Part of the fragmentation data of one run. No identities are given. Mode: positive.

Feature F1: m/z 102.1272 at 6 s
60.0453 100
60.0817 15
102.1252 58

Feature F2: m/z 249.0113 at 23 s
104.9908 12
166.9498 9
167.0065 100
249.0092 36

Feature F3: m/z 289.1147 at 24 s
61.9981 5
87.9769 2
105.0030 50
207.0106 3
245.1224 3
289.1133 100

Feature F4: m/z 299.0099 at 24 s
135.0012 100
186.9989 7
217.0053 7
217.0819 6
299.0106 65

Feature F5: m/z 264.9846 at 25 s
100.9166 4
120.9663 17
122.0705 5
149.0227 19
166.9511 9
182.9799 99
224.0290 16
248.0884 17
264.9843 100

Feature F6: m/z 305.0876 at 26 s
120.9769 28
135.0028 2
140.9365 4
218.0844 2
220.9482 2
222.9040 2
222.9399 1
222.9990 2
223.0768 2
223.0949 2
223.1416 12
244.9491 2
261.0942 2
287.1241 1
305.0876 100

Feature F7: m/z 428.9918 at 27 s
104.9925 5
120.9652 7
150.9753 4
166.9479 14
167.0097 6
182.9804 20
186.9967 6
202.9691 23
249.0074 6
264.9865 24
284.9726 26
287.0983 6
327.1499 5
330.9545 14
331.0111 11
346.9402 7
346.9892 100
347.1198 7
369.0452 5
369.0808 22
369.1176 5
428.9890 64

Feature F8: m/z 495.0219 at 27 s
104.9913 15
136.9369 11
150.9761 12
166.9492 30
167.0054 12
186.9937 40
249.0088 19
268.9993 100
269.0535 10
293.0868 9
314.9843 17
330.9555 33
331.0128 53
353.0884 6
375.0844 11
375.1032 8
382.1587 6
397.1393 24
413.2644 18
435.1162 22
435.1361 6
495.0214 50

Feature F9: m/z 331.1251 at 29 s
104.9913 97
271.1028 100
331.1249 57

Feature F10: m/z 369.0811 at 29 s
84.0811 1
105.0669 1
112.8966 1
120.9643 3
237.0343 1
271.1480 1
279.0104 1
287.0218 1
287.0693 2
287.0862 1
287.1218 10
287.1578 3
295.1208 1
301.1398 7
303.1170 1
308.9568 2
309.0634 4
309.1143 1
309.1840 1
309.2162 1
369.0786 100

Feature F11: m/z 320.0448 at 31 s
107.0948 1
153.1227 2
247.0757 1
260.1241 2
267.1616 1
279.0392 32
285.1771 3
303.1613 2
303.1953 2
320.0450 100

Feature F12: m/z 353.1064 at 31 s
87.9768 3
104.9909 10
152.9636 3
271.1024 39
293.0844 67
317.2234 3
353.1069 100

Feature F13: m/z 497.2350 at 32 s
271.0668 9
271.1022 100
435.1001 5
437.1944 37
439.2008 4
497.2336 35

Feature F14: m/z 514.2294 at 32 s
288.0972 100
288.1606 6
454.1730 15
456.1733 4
514.2283 14

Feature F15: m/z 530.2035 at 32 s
304.0711 100
454.1711 16
530.2005 13

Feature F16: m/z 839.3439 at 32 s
425.1372 56
453.1685 100
839.3448 12

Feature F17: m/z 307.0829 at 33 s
80.9513 100
128.9540 4
307.0813 33

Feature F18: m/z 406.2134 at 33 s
105.0688 14
106.0721 10
121.0633 13
122.0670 6
268.1264 5
269.1299 7
346.0218 9
389.1879 100
406.2149 32

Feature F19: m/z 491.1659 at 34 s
119.0820 6
265.0937 5
265.1119 4
327.0539 4
357.0479 5
369.0665 9
409.1627 100
474.2263 6

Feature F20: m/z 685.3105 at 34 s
437.1934 100
453.1687 4
459.1754 14
685.3071 54

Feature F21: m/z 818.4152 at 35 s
119.0850 10
281.1370 7
387.1811 28
404.2069 18
415.2128 100
432.2396 54
818.4163 27

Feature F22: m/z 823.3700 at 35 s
409.1631 26
437.1943 100
823.3715 28

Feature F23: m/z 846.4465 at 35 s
119.0842 14
135.0790 6
281.1377 15
295.1170 5
397.2014 6
415.2108 100
432.2378 63
846.4451 19

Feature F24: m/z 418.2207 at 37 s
119.0851 34
120.0886 31
121.0923 9
122.0953 2
133.0651 2
134.0707 2
135.0793 2
136.0849 2
137.0859 2
284.1460 2
383.2302 3
387.1789 2
401.2010 5
418.2202 100

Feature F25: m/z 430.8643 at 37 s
119.0859 10
120.0889 4
133.0640 100
279.1238 22
280.1327 4
297.1353 82
413.1987 12
414.2012 28
415.2169 14

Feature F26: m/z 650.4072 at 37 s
119.0854 4
135.0835 2
219.1738 51
281.1408 2
415.2112 19
432.2442 7
437.1963 12
650.4063 100

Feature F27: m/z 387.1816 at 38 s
105.0695 68
121.0633 14
129.0556 3
133.0622 3
147.0634 3
175.0143 8
267.1233 5
331.1322 24
369.1636 3
387.1834 100

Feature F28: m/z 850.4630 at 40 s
119.0850 11
120.0878 7
415.2117 26
416.2140 66
417.2178 82
418.2204 65
419.2238 24
432.2386 18
433.2399 44
434.2438 56
435.2476 40
436.2504 19
437.1941 33
438.1971 8
850.4577 100

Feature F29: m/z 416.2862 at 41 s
119.0849 100
120.0882 68
135.0798 13
136.0831 8
282.1421 5

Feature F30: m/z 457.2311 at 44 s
71.0853 5
88.1133 22
89.0565 7
89.1152 9
90.0657 8
117.0627 6
119.0847 100
133.1040 7
134.0900 8
135.0767 11
180.9740 14
180.9849 7
189.0725 6
198.9891 10
202.1880 7
327.2019 22
328.2144 12
440.2097 68
440.2607 20
440.2821 14
440.3257 66
440.3539 18

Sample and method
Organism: Mus musculus
This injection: strain: C57BL/6; material: plasma; time: 24 weeks of age; treatment: high-fat diet plus streptozotocin
Title: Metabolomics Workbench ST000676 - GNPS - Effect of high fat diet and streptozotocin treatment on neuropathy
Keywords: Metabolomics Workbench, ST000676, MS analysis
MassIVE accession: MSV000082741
